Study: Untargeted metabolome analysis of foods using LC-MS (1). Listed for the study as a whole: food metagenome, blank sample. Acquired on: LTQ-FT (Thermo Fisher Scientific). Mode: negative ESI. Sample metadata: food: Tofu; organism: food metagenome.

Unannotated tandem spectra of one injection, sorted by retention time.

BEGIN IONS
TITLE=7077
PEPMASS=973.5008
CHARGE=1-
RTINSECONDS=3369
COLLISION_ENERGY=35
442.469 10
470.292 16
473.411 11
474.441 15
482.402 12
496.836 10
499.001 9
541.526 100
542.581 65
558.473 11
613.478 67
614.494 56
628.083 9
631.384 41
632.419 31
647.506 19
648.437 24
650.479 10
720.171 27
749.134 33
749.804 43
767.523 23
768.642 15
794.503 30
811.499 34
812.553 29
829.854 16
872.721 28
877.965 12
899.241 11
911.445 13
912.814 36
929.423 12
954.323 16
955.499 66
956.320 77
END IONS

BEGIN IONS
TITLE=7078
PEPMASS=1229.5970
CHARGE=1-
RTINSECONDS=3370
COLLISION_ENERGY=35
425.521 5
457.385 7
483.262 3
502.370 2
521.504 2
551.674 3
553.468 3
583.474 2
615.169 5
733.430 28
734.518 17
751.668 10
752.703 3
879.495 53
880.542 18
885.341 13
886.293 3
903.478 50
904.562 14
921.592 4
923.792 4
924.599 2
941.538 39
942.663 22
949.498 2
967.522 100
968.637 46
996.829 2
1005.496 3
1065.774 5
1066.888 3
1067.671 13
1068.633 3
1083.574 12
1211.514 74
1212.474 40
END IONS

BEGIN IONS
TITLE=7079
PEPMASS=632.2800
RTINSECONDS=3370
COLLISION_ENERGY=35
378.992 64
380.153 3
432.485 1
476.266 4
477.312 2
478.320 1
490.320 4
491.327 3
508.273 33
509.279 20
537.299 5
538.457 5
555.350 13
556.416 9
569.299 1
570.268 2
581.327 13
582.407 8
599.312 100
600.292 67
601.287 5
602.296 3
613.277 27
614.355 14
END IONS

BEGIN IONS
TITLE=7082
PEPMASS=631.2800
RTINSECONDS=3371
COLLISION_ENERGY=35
378.943 10
476.305 4
490.351 5
508.300 37
525.319 1
537.421 6
555.378 17
569.267 2
581.328 14
599.286 100
601.349 4
613.270 22
END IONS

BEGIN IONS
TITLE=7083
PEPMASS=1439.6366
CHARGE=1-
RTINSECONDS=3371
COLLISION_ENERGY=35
760.058 48
846.726 16
878.376 21
894.456 23
942.700 51
962.579 100
1044.811 54
1062.130 16
1069.920 12
1096.472 16
1133.587 16
1197.277 25
1209.754 72
1251.602 32
1292.779 16
1359.684 10
1378.712 53
1379.615 46
1396.573 9
1397.374 27
1400.446 16
1418.112 88
1418.907 38
1419.587 67
1420.658 72
END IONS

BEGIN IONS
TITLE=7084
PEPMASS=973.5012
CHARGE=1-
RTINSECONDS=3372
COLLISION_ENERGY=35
424.708 8
436.283 5
453.654 23
454.450 27
455.723 6
471.515 15
473.471 16
541.457 90
542.525 100
557.464 10
590.546 10
601.780 5
613.515 45
614.436 27
631.696 46
632.615 5
646.570 11
647.653 22
649.797 6
721.631 7
749.696 17
750.445 17
765.541 24
768.434 5
793.552 9
811.575 21
812.551 32
827.358 11
844.478 9
911.370 21
912.408 44
930.414 7
942.631 12
943.516 5
955.457 33
956.470 71
END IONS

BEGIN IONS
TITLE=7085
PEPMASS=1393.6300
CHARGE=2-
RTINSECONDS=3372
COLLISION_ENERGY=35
541.489 3
719.253 6
749.325 4
763.585 3
791.601 3
817.514 7
835.487 6
863.469 4
877.549 18
881.412 5
907.460 4
923.552 5
949.578 5
967.537 16
991.298 6
1009.393 7
1025.463 11
1033.211 5
1043.530 15
1051.480 11
1069.785 3
1169.531 14
1187.586 64
1205.518 72
1223.555 3
1229.533 24
1231.592 11
1247.486 86
1289.508 33
1291.630 4
1309.682 4
1315.415 5
1333.508 71
1350.830 6
1351.550 100
1375.494 21
END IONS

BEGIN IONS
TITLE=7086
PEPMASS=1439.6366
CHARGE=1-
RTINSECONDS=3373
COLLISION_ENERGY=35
593.465 44
939.532 40
1080.398 17
1133.729 46
1214.325 17
1231.248 16
1232.516 61
1257.927 100
1258.573 12
1277.734 22
1291.416 12
1294.450 38
1378.631 47
1397.612 64
1420.835 53
1421.572 39
1425.763 29
END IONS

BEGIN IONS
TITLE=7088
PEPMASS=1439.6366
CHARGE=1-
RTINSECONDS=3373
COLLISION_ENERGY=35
737.475 24
850.359 13
877.616 23
911.485 12
937.510 21
942.188 9
977.287 8
1023.326 15
1043.604 32
1046.767 5
1068.101 8
1077.842 10
1112.469 25
1154.641 13
1171.119 13
1184.461 35
1191.548 60
1197.957 12
1206.474 38
1215.571 88
1231.933 19
1250.494 8
1251.789 11
1256.196 50
1257.517 10
1268.660 10
1277.401 22
1290.458 32
1335.455 42
1337.724 8
1354.557 50
1378.376 47
1397.054 44
1418.603 100
1419.546 94
1420.578 10
END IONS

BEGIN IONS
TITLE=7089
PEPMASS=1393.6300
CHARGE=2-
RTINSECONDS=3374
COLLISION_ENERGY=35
605.574 2
673.485 4
781.706 2
791.537 2
817.456 4
835.374 4
863.344 2
877.429 16
881.532 5
925.451 5
949.360 4
967.538 15
991.485 6
1007.433 4
1009.447 4
1025.547 9
1033.283 8
1043.505 10
1051.501 9
1085.539 4
1169.443 20
1187.555 51
1189.633 3
1205.606 60
1213.649 3
1223.679 3
1229.474 21
1231.617 6
1247.581 69
1289.380 28
1291.631 3
1309.565 4
1315.457 7
1333.584 48
1351.542 100
1375.364 25
END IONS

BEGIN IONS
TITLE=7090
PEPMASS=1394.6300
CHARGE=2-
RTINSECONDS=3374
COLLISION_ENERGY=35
835.615 7
877.451 25
878.428 7
967.500 22
968.639 6
991.467 10
1009.495 10
1025.496 13
1026.498 7
1033.361 15
1043.515 10
1044.624 9
1051.510 6
1169.733 12
1187.615 54
1188.654 28
1205.603 76
1206.672 35
1229.418 14
1230.456 9
1231.452 8
1232.589 12
1247.466 48
1248.605 46
1289.456 20
1290.460 17
1292.539 6
1333.564 43
1334.560 29
1351.615 100
1352.646 75
1375.411 22
1376.458 13
1435.494 14
1436.525 6
1999.448 46
END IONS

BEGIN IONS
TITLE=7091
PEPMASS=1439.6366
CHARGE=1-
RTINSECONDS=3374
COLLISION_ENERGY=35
490.453 17
768.471 54
969.367 10
1024.723 22
1062.543 21
1113.846 48
1166.890 23
1217.719 10
1254.451 25
1276.980 36
1343.347 14
1379.609 16
1397.652 26
1398.714 51
1419.711 100
1420.560 15
END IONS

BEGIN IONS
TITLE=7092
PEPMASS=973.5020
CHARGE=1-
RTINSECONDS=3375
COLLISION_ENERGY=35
382.472 18
421.152 15
424.392 29
426.361 14
453.459 39
454.434 27
470.524 16
490.442 23
541.506 50
542.575 71
557.450 38
603.639 15
613.571 53
614.453 24
630.311 29
631.463 100
632.375 37
646.480 33
647.615 69
648.739 16
749.715 28
766.682 10
812.022 85
812.752 15
813.749 20
840.761 13
882.458 15
901.434 25
911.397 39
912.393 61
913.003 43
913.756 19
943.495 27
944.885 14
955.444 72
956.569 28
END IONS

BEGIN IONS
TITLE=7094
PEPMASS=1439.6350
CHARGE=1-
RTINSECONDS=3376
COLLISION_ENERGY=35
604.358 19
764.855 16
809.707 15
833.391 15
850.478 11
881.368 7
912.353 9
915.767 9
926.660 28
939.994 44
986.339 13
1028.698 25
1044.368 18
1046.571 19
1103.563 56
1112.355 16
1171.809 13
1191.090 87
1208.959 87
1250.653 12
1292.535 29
1335.284 14
1396.994 79
1400.475 44
1409.053 21
1418.715 100
1419.435 11
1421.457 29
END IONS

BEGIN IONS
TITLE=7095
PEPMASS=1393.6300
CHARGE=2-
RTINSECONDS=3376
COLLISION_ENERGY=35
605.534 2
719.510 2
763.558 3
767.566 4
781.519 3
791.393 6
817.503 5
835.539 2
863.445 4
877.318 11
881.537 4
925.622 2
949.576 2
967.503 11
991.444 8
1009.485 9
1025.522 13
1027.724 2
1033.309 5
1043.610 7
1051.495 7
1085.334 3
1169.531 17
1187.479 50
1205.641 54
1213.468 2
1229.412 12
1231.492 5
1247.577 73
1289.514 28
1291.654 3
1309.722 3
1315.508 4
1333.601 61
1351.519 100
1375.414 28
END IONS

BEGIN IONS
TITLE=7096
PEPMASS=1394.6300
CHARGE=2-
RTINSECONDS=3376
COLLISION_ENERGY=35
817.477 10
877.455 21
878.471 9
925.405 7
949.617 7
967.572 13
968.507 11
991.482 8
1008.997 7
1025.420 11
1026.495 11
1033.271 11
1043.576 10
1044.496 7
1051.469 10
1169.530 18
1170.524 13
1187.537 39
1188.536 45
1205.584 57
1206.500 39
1229.508 27
1230.593 17
1231.660 15
1247.541 61
1248.651 31
1289.548 19
1290.452 17
1331.530 8
1333.577 42
1334.619 42
1351.587 89
1352.591 100
1375.491 23
1376.564 14
1435.508 9
END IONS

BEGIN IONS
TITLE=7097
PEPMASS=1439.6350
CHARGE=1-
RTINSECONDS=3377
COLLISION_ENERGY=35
544.195 7
744.942 13
784.595 37
818.059 8
847.233 27
893.401 10
942.109 20
966.422 17
971.608 17
987.195 10
991.597 20
1047.801 35
1086.302 16
1118.722 20
1214.866 8
1233.654 13
1250.818 68
1258.768 26
1278.882 9
1294.306 24
1351.764 20
1380.471 23
1397.808 41
1399.012 58
1419.448 100
1420.993 10
END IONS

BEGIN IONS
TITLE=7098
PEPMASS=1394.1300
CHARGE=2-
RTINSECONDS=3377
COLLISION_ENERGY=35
541.424 3
673.457 4
749.673 3
791.779 4
817.440 5
835.568 7
863.456 4
877.537 26
881.462 3
919.439 3
925.560 4
949.420 3
967.578 10
991.351 4
1009.464 10
1025.525 11
1033.259 9
1043.590 9
1051.571 9
1085.401 5
1169.450 19
1187.444 45
1205.495 44
1223.591 5
1229.572 17
1231.510 14
1247.556 48
1289.534 16
1309.677 5
1331.379 5
1333.497 46
1334.741 4
1351.512 100
1352.611 6
1375.349 22
1435.548 3
END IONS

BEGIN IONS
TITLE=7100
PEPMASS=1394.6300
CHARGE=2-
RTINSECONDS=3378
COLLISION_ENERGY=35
817.211 5
877.476 15
878.481 7
919.240 4
923.505 6
925.631 4
949.388 4
967.579 10
968.438 5
991.465 7
1009.492 8
1025.420 10
1033.362 12
1043.624 9
1051.492 13
1169.498 11
1170.633 4
1187.514 37
1188.557 16
1205.589 51
1206.535 33
1229.509 18
1230.503 7
1231.522 6
1247.509 58
1248.548 22
1289.483 14
1290.448 12
1333.579 45
1334.582 20
1351.592 100
1352.675 50
1375.417 24
1376.302 11
1435.351 9
1993.186 57
END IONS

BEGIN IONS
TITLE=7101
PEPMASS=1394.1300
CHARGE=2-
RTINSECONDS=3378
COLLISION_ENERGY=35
673.523 2
739.458 3
749.443 3
781.593 2
791.361 8
817.396 5
835.396 4
877.479 12
881.513 4
923.299 2
967.529 12
991.483 8
1009.467 7
1025.484 9
1033.332 9
1043.573 9
1051.522 9
1067.627 4
1085.574 2
1169.505 9
1187.561 37
1189.604 3
1205.472 47
1229.571 14
1231.495 9
1247.537 55
1289.490 20
1291.580 3
1309.693 2
1315.597 2
1331.434 4
1333.493 40
1351.550 100
1375.473 15
1435.453 5
1965.554 10
END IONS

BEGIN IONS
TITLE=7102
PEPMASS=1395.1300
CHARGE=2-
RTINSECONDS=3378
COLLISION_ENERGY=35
817.373 8
877.514 15
878.472 12
967.395 8
968.641 7
992.238 7
1025.501 9
1026.538 9
1033.369 10
1034.353 7
1044.580 8
1051.498 6
1052.578 8
1169.563 7
1170.528 9
1187.558 21
1188.542 48
1205.544 29
1206.534 44
1229.500 11
1230.573 14
1232.542 7
1247.503 24
1248.503 61
1289.463 7
1290.553 23
1333.649 21
1334.594 39
1351.541 49
1352.534 100
1353.544 15
1375.402 10
1376.436 19
1436.382 11
1973.280 27
1995.180 8
END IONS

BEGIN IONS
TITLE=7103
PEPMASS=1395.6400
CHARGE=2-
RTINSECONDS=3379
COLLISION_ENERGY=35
818.423 8
877.474 11
878.528 13
967.642 8
968.631 10
991.844 6
992.545 6
1010.530 6
1026.532 8
1034.353 7
1044.601 7
1170.557 11
1187.417 13
1188.569 40
1189.618 11
1205.511 11
1206.517 49
1207.598 11
1230.584 15
1231.597 9
1232.658 6
1247.709 23
1248.552 56
1249.581 12
1290.498 23
1332.570 6
1333.717 17
1334.555 46
1335.527 13
1351.685 38
1352.617 100
1353.574 28
1375.673 10
1376.454 17
1377.450 10
1436.485 7
END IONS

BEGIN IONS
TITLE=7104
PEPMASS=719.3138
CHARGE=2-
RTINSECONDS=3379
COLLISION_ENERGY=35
213.302 22
458.980 40
473.471 40
520.201 30
537.559 20
543.696 23
551.322 17
569.421 35
587.375 61
645.395 19
657.401 87
658.183 10
673.413 40
675.685 15
700.348 100
END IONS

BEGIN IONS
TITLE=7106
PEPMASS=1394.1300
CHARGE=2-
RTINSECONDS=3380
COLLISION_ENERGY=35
763.593 3
781.532 5
791.328 3
817.532 8
835.449 4
877.456 17
881.394 5
919.380 3
925.463 4
967.433 13
991.508 5
1007.429 3
1009.504 8
1025.707 6
1033.369 11
1043.583 12
1051.636 8
1085.451 4
1169.505 13
1187.512 52
1189.499 3
1205.570 45
1223.700 4
1229.595 14
1231.463 11
1247.025 5
1247.632 56
1289.468 19
1291.621 4
1315.676 4
1331.431 3
1333.500 49
1351.540 100
1352.583 4
1375.543 23
1435.422 11
END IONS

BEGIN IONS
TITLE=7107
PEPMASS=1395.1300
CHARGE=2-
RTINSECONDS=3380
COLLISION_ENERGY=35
673.588 6
836.589 5
877.405 13
878.541 10
967.413 10
968.493 8
992.552 6
1026.602 6
1051.669 7
1170.586 12
1187.597 23
1188.532 34
1205.757 28
1206.616 39
1224.686 8
1229.364 7
1230.489 18
1231.797 8
1232.642 6
1247.692 22
1248.537 50
1249.586 6
1289.420 6
1290.344 18
1332.816 6
1333.652 13
1334.525 48
1335.560 7
1351.575 47
1352.529 100
1353.587 20
1375.388 10
1376.563 21
1377.594 6
1435.321 7
1436.530 10
END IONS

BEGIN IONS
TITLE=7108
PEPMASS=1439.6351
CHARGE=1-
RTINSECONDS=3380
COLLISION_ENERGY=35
465.402 30
1195.894 30
1229.446 31
1234.810 100
1268.368 20
1294.617 89
1338.824 51
1357.582 77
1398.985 36
1411.237 86
1420.426 98
1422.369 58
END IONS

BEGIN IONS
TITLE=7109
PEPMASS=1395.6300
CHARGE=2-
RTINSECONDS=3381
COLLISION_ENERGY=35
818.448 5
877.422 11
878.445 12
967.462 7
968.492 12
992.531 6
1026.577 10
1034.339 8
1044.668 6
1052.647 7
1170.618 15
1187.697 19
1188.544 42
1189.619 11
1205.772 19
1206.627 43
1207.566 11
1229.487 5
1230.588 14
1231.592 5
1232.620 8
1247.492 18
1248.537 49
1249.615 13
1290.526 13
1292.564 5
1333.433 12
1334.557 44
1335.535 13
1351.693 39
1352.625 100
1353.627 26
1376.429 21
1377.430 5
1435.468 5
1436.449 6
END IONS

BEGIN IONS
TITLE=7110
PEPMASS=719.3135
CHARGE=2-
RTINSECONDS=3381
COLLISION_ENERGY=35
418.196 22
456.189 13
458.559 39
459.449 100
473.073 16
543.387 23
587.372 72
595.314 56
607.972 20
636.317 27
652.280 10
674.581 26
683.236 33
700.379 20
701.240 19
END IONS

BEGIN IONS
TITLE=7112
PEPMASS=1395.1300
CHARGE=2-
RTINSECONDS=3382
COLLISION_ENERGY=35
877.380 15
878.537 20
967.501 9
992.552 7
1010.382 7
1025.677 7
1026.545 9
1034.442 10
1043.777 7
1051.315 6
1052.520 7
1169.515 6
1170.534 14
1187.509 19
1188.513 43
1205.540 39
1206.504 42
1229.538 9
1230.643 17
1231.566 11
1232.517 8
1247.504 36
1248.517 52
1249.635 7
1289.382 6
1290.525 19
1331.514 6
1333.550 21
1334.492 50
1351.505 51
1352.620 100
1353.534 12
1375.407 13
1376.461 22
1435.476 6
1436.438 11
END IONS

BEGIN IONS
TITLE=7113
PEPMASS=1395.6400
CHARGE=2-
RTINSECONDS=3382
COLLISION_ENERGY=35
877.521 14
878.505 16
967.476 8
968.436 12
1010.664 7
1025.593 9
1026.529 9
1033.483 9
1034.494 8
1044.531 8
1052.525 8
1169.641 7
1170.590 16
1187.419 13
1188.577 50
1189.616 11
1205.647 19
1206.535 47
1207.556 11
1230.535 18
1232.550 11
1247.708 23
1248.497 52
1249.573 18
1289.785 9
1290.552 17
1291.582 8
1333.631 17
1334.575 44
1335.576 13
1351.776 44
1352.623 100
1353.626 27
1375.527 8
1376.463 19
1436.501 7
END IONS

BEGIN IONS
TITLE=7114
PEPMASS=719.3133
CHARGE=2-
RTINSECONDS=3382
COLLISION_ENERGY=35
361.212 13
362.513 20
399.315 20
405.217 18
473.587 30
485.730 12
513.386 33
543.693 43
587.266 54
587.868 31
614.514 20
657.291 17
658.414 24
659.323 11
674.500 41
675.450 15
676.921 14
701.525 100
END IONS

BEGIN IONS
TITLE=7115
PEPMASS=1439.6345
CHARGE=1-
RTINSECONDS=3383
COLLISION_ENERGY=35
587.420 47
882.498 61
983.589 67
1009.054 24
1028.873 31
1043.731 60
1111.649 15
1175.357 34
1247.481 38
1268.768 23
1276.647 38
1294.796 21
1326.766 25
1338.158 32
1342.620 28
1345.101 16
1351.360 30
1360.529 21
1386.290 41
1393.672 100
1398.983 85
1420.716 17
1422.194 68
END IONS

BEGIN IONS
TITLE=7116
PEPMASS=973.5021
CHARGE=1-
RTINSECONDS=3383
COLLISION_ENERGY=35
380.421 6
401.661 8
405.166 8
453.474 5
473.142 10
481.436 8
495.747 6
521.928 6
541.469 11
556.381 16
566.520 10
609.591 5
612.369 14
628.513 6
629.449 4
631.785 9
645.502 8
646.455 30
649.659 6
707.318 18
733.550 7
747.386 8
749.384 12
750.325 5
764.429 20
765.373 12
793.457 7
841.471 6
910.444 78
911.528 100
929.663 22
932.826 14
942.667 9
943.802 10
954.300 44
955.503 56
END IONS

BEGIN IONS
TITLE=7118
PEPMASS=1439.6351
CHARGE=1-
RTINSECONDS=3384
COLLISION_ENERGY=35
769.602 20
842.619 7
880.625 8
894.642 40
898.416 10
902.052 12
1026.892 16
1047.861 5
1063.396 14
1088.646 11
1089.686 13
1199.188 15
1207.592 16
1229.537 8
1234.678 15
1235.697 6
1242.562 8
1247.492 5
1251.559 33
1252.626 20
1268.205 14
1284.696 11
1293.604 13
1309.443 7
1351.561 12
1390.843 21
1393.696 46
1398.460 48
1405.069 21
1420.763 100
1421.679 14
END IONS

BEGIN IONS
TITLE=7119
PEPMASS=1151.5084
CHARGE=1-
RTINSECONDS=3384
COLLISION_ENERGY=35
675.871 98
765.464 66
893.637 79
980.672 65
1000.480 62
1020.662 42
1078.403 100
1109.251 52
1133.738 73
END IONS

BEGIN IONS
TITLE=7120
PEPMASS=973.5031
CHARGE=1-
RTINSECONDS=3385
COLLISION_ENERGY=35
380.725 7
383.267 8
445.461 7
470.449 5
473.523 7
479.476 5
488.367 5
541.584 11
555.250 8
556.446 8
569.470 9
601.296 4
629.598 17
645.722 5
646.791 8
647.610 16
665.351 4
707.314 16
720.421 14
749.372 22
764.851 4
765.482 4
793.718 11
826.437 14
843.706 6
866.373 6
909.150 5
910.462 100
911.484 57
929.418 9
941.738 8
942.482 21
943.519 15
953.706 6
954.542 32
955.419 23
END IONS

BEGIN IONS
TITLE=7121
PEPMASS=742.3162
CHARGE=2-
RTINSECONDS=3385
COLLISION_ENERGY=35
355.162 6
478.301 2
495.537 3
544.294 9
602.442 16
655.602 18
676.943 41
679.409 18
691.843 10
696.672 18
697.954 100
698.840 2
718.859 43
723.234 8
1078.783 3
1437.405 10
1438.537 47
1439.570 18
END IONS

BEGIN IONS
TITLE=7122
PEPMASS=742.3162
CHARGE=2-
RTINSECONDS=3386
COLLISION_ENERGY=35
327.306 15
343.133 18
368.243 34
379.187 27
385.622 26
389.089 21
473.212 45
497.255 28
525.235 13
543.150 14
611.501 18
647.492 19
697.071 10
698.356 55
719.042 100
725.570 42
921.309 14
1059.151 12
1379.599 27
1438.634 22
1439.734 31
END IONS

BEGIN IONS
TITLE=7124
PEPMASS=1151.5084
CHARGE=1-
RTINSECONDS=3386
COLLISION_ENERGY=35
818.680 56
1109.567 77
1133.995 100
END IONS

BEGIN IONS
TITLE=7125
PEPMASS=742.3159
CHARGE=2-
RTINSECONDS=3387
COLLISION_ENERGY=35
327.421 3
481.891 4
543.541 11
574.185 4
696.952 38
697.792 71
718.790 100
1025.793 4
1042.608 5
1096.559 5
1125.142 6
1133.508 9
1214.271 7
1353.788 7
1378.694 5
1394.597 6
1438.563 56
1439.421 3
END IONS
